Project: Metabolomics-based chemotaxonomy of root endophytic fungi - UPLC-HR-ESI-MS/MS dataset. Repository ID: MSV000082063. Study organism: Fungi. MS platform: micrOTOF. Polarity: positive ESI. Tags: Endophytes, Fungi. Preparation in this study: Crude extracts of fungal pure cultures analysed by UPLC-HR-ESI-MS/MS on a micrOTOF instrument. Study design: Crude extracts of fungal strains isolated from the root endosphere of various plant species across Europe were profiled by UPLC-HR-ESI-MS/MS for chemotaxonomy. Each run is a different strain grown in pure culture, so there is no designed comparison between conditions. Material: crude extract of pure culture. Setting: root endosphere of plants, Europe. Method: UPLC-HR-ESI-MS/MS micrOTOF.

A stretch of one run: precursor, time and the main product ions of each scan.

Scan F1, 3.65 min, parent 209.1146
149.093	100
149.101	98
95.082	51
149.108	49
149.085	45
95.076	37
95.088	36
109.028	32
109.022	30
122.090	25
107.048	24
122.097	23
116.980	23
116.987	22
149.062	22
107.054	21
149.054	21
116.054	19

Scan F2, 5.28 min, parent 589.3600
422.065	100
422.052	99
460.082	64
547.123	50
420.058	48
422.039	45
460.069	44
460.096	44
547.108	42
348.157	41
293.002	40
348.169	40
246.055	39
420.045	39
434.419	37
139.070	36
293.013	36
434.405	36

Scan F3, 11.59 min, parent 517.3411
517.339	100
299.034	51
299.045	51
158.960	45
158.952	43
344.965	37
223.069	35
344.977	35
281.049	34
281.038	31
97.099	29
186.047	28
137.129	26
255.214	25
299.023	25
158.968	25
186.039	25
223.078	25

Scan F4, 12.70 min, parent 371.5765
102.119	100
102.125	90
102.112	49
102.131	41
284.991	34
101.056	32
266.984	31
285.002	28
95.107	25
368.435	24
111.107	24
368.447	24
97.061	23
287.000	23
95.113	22
101.050	22
101.062	22
266.974	22
